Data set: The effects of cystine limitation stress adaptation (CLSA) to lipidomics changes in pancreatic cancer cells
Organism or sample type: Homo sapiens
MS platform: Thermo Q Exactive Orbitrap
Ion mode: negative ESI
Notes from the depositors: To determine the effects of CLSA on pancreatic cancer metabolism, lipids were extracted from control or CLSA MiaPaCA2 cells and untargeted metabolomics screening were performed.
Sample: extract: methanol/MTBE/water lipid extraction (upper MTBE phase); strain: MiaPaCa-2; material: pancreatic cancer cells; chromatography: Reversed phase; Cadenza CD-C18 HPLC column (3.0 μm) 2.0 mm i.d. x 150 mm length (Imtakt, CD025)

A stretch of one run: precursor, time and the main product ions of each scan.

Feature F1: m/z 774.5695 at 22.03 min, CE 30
72.014 / 2
78.959 / 28
92.985 / 1
128.941 / 2
216.758 / 2
221.988 / 2
225.224 / 2
281.248 / 9
282.252 / 4
283.255 / 3
284.270 / 2
311.286 / 2
311.709 / 2
405.278 / 100
406.281 / 2
423.289 / 15
664.062 / 2
733.351 / 2

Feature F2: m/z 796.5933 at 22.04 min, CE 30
78.959 / 33
83.063 / 5
86.977 / 5
103.013 / 5
122.051 / 5
140.013 / 8
145.132 / 5
168.044 / 76
240.240 / 6
253.217 / 48
255.232 / 36
265.964 / 5
267.233 / 5
278.120 / 5
279.233 / 28
281.249 / 100
283.263 / 6
307.264 / 26
335.296 / 51
363.327 / 9
482.374 / 5
535.118 / 6
587.069 / 6
632.508 / 6

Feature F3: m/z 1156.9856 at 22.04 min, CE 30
127.986 / 1
250.120 / 2
255.233 / 100
256.237 / 3
283.265 / 33
289.170 / 2
313.335 / 2
395.390 / 86
396.395 / 6
666.830 / 2
702.108 / 2
746.572 / 2
945.178 / 2

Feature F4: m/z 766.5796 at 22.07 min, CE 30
75.948 / 6
117.110 / 7
140.013 / 9
256.237 / 8
303.233 / 100
360.844 / 7
665.527 / 8

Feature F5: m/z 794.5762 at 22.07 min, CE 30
64.997 / 3
68.890 / 3
78.959 / 4
140.012 / 6
141.949 / 3
162.063 / 3
194.923 / 3
259.243 / 6
303.233 / 100
311.296 / 75
329.306 / 3
331.264 / 4
342.008 / 3
377.001 / 4
508.344 / 4
562.489 / 4
606.027 / 3
617.453 / 3
751.759 / 3

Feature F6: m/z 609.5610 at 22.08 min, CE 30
92.049 / 61
146.818 / 70
177.921 / 62
543.775 / 67
563.552 / 100
589.350 / 61
604.053 / 60

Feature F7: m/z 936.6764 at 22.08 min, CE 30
113.090 / 2
146.962 / 2
157.878 / 2
168.044 / 3
174.957 / 3
201.039 / 2
227.890 / 3
253.218 / 3
279.233 / 4
281.249 / 100
347.386 / 2
350.881 / 2
353.359 / 2
387.327 / 45
388.331 / 2
602.836 / 2
612.405 / 2

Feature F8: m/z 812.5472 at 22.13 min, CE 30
117.927 / 2
140.013 / 3
146.006 / 1
152.153 / 1
255.233 / 12
258.255 / 2
281.249 / 100
282.253 / 2
283.265 / 27
309.280 / 9
319.670 / 2
489.095 / 2
550.918 / 2
660.665 / 2

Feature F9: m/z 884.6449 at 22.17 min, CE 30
78.881 / 2
113.851 / 2
168.044 / 2
197.798 / 2
218.111 / 3
221.136 / 2
255.233 / 86
256.237 / 4
281.249 / 4
283.265 / 11
296.741 / 2
333.280 / 19
361.312 / 100
362.315 / 4
392.035 / 3
395.142 / 2
396.672 / 2
425.177 / 2
433.158 / 2
475.280 / 2
544.807 / 3
606.027 / 2
763.943 / 2

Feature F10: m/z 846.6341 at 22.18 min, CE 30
108.111 / 5
112.987 / 33
149.083 / 4
161.171 / 5
224.070 / 5
240.009 / 4
269.249 / 84
281.249 / 100
297.280 / 23
300.710 / 5
309.280 / 43
326.941 / 4
363.325 / 8
411.117 / 5
451.897 / 5
501.239 / 5
515.560 / 5
670.240 / 5

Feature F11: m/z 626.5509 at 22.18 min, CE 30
61.988 / 100

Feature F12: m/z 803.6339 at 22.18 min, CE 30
78.959 / 32
109.850 / 1
115.036 / 1
115.989 / 1
122.986 / 1
124.932 / 2
153.920 / 2
168.044 / 100
190.234 / 2
227.104 / 1
242.823 / 1
267.233 / 6
281.249 / 19
295.264 / 2
331.264 / 2
333.342 / 2
352.382 / 2
705.479 / 2
724.225 / 2
743.611 / 91
744.612 / 3

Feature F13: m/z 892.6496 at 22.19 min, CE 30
66.958 / 5
82.020 / 5
84.967 / 5
109.078 / 6
152.997 / 10
227.737 / 10
235.849 / 6
281.249 / 13
283.243 / 61
303.234 / 26
327.233 / 100
336.327 / 7
365.344 / 9
374.978 / 6
381.874 / 6
504.383 / 23
522.393 / 41
843.087 / 7
843.260 / 7
890.900 / 8

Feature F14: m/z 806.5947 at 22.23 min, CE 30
78.959 / 2
88.963 / 1
89.025 / 2
91.007 / 1
101.025 / 1
144.102 / 1
152.983 / 1
168.044 / 7
224.070 / 3
255.233 / 98
281.249 / 6
282.252 / 4
283.265 / 42
359.296 / 100
360.300 / 2
397.986 / 2
446.304 / 2
464.315 / 8
508.341 / 2
746.621 / 2

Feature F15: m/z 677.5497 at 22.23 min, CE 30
60.897 / 3
68.996 / 39
89.947 / 3
112.987 / 100
240.777 / 4
307.040 / 4
349.294 / 4
406.052 / 4
419.169 / 4

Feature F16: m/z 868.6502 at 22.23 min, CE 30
287.274 / 1
331.265 / 100
331.293 / 1
332.268 / 6
359.296 / 8
476.352 / 6
494.362 / 11
808.630 / 1

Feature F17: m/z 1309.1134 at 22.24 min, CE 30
125.950 / 1
140.013 / 2
140.837 / 1
145.161 / 1
159.165 / 1
196.039 / 1
214.102 / 1
256.902 / 1
281.249 / 100
282.252 / 4
283.264 / 32
461.511 / 1
480.310 / 2
484.446 / 1
672.804 / 1
991.425 / 1
1128.784 / 1
1136.768 / 1
1182.480 / 1

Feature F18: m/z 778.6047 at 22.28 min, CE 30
241.218 / 8
255.233 / 100
256.237 / 3
269.249 / 7
329.249 / 1
331.265 / 16
462.336 / 1
466.331 / 1
480.345 / 5
494.361 / 1
718.582 / 1

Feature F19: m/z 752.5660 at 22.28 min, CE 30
82.946 / 6
87.888 / 6
105.092 / 4
142.050 / 4
264.713 / 6
288.141 / 5
295.722 / 6
303.233 / 6
305.249 / 100
331.264 / 6
339.259 / 5
344.767 / 5
375.007 / 6
384.892 / 6
464.315 / 9
511.567 / 6
524.138 / 5
620.663 / 5
638.744 / 6

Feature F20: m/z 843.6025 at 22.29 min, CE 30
78.959 / 40
91.008 / 6
96.961 / 6
97.027 / 5
152.997 / 99
182.950 / 6
209.210 / 6
281.249 / 63
282.252 / 36
295.899 / 5
309.280 / 9
337.312 / 100
338.315 / 87
365.343 / 10
366.347 / 6
473.305 / 9
474.308 / 7
492.317 / 8
544.935 / 7
629.234 / 6
773.740 / 7

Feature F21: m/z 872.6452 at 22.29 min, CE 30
66.079 / 4
110.002 / 4
112.987 / 5
177.098 / 5
190.155 / 4
263.057 / 4
281.249 / 100
295.265 / 46
309.281 / 31
312.298 / 4
323.296 / 45
326.375 / 4
339.975 / 4
343.181 / 4
347.910 / 4
389.346 / 5
418.299 / 4
563.480 / 4
663.887 / 5
665.531 / 4

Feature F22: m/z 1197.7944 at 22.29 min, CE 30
89.025 / 56
101.025 / 100
113.026 / 58
119.036 / 22
138.118 / 10
143.036 / 23
161.023 / 12
161.046 / 96
179.057 / 78
221.067 / 68
222.071 / 14
263.078 / 12
276.870 / 12
420.387 / 14
421.389 / 13
431.046 / 11
489.206 / 13
559.408 / 15
665.630 / 13
829.005 / 14
861.810 / 12

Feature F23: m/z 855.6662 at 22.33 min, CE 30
63.024 / 2
70.897 / 2
78.959 / 37
86.891 / 2
150.897 / 3
154.979 / 2
168.044 / 100
170.032 / 2
171.198 / 2
211.249 / 2
216.101 / 2
288.957 / 2
331.671 / 3
432.479 / 2
445.800 / 3
505.703 / 2
547.024 / 3
634.176 / 3
742.167 / 3
795.644 / 83
796.647 / 13

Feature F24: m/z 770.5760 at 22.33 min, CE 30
60.025 / 1
70.020 / 1
78.959 / 3
130.078 / 2
134.821 / 1
140.013 / 13
196.039 / 6
253.218 / 31
255.234 / 13
273.166 / 1
274.234 / 2
281.249 / 59
282.251 / 2
283.264 / 41
307.265 / 100
308.268 / 2
309.280 / 28
310.283 / 2
329.389 / 2
335.296 / 9
337.312 / 8
480.311 / 2
598.752 / 2
637.432 / 1
646.380 / 2
669.376 / 1

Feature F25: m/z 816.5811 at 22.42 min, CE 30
78.959 / 35
79.997 / 5
148.881 / 5
149.851 / 5
152.997 / 65
157.184 / 5
182.865 / 5
255.233 / 46
281.249 / 6
283.264 / 9
309.280 / 73
337.311 / 100
365.342 / 5
461.343 / 5
464.314 / 5
473.305 / 7
646.342 / 6
693.540 / 5

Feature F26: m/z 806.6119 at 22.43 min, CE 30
78.960 / 3
89.025 / 4
91.897 / 3
99.090 / 3
118.073 / 3
255.233 / 54
261.109 / 3
277.157 / 3
281.249 / 6
283.264 / 24
304.738 / 3
312.122 / 3
331.265 / 100
340.361 / 3
359.296 / 15
368.661 / 3
383.073 / 3
449.252 / 3
474.336 / 4
492.347 / 5
502.433 / 4
505.537 / 3
538.759 / 3
546.392 / 3
585.592 / 3
605.174 / 3
641.497 / 4
643.130 / 3
694.924 / 5
748.518 / 4

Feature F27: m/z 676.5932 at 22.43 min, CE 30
57.958 / 75
59.943 / 82
63.085 / 99
159.849 / 73
176.967 / 92
244.007 / 95
565.210 / 100
635.263 / 100

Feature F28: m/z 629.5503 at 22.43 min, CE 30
61.988 / 100
153.073 / 12
161.969 / 13
193.006 / 13
220.147 / 13
308.221 / 15
427.275 / 15
526.927 / 16

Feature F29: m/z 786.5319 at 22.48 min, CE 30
75.937 / 2
108.875 / 2
122.158 / 2
140.013 / 2
255.233 / 100
283.264 / 37
323.295 / 4
517.407 / 2
574.027 / 2
649.930 / 2
682.411 / 2

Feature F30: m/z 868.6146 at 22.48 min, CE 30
63.065 / 4
78.959 / 38
89.014 / 2
112.987 / 13
115.922 / 3
128.131 / 2
152.997 / 76
186.027 / 3
223.975 / 3
253.217 / 5
269.736 / 3
275.950 / 3
281.249 / 41
303.233 / 13
304.237 / 14
331.265 / 29
332.268 / 4
337.312 / 4
349.914 / 3
359.296 / 4
363.327 / 100
391.359 / 17
478.219 / 3
487.192 / 3
494.363 / 4
499.319 / 18
517.332 / 5
695.346 / 3
783.636 / 3
838.613 / 3
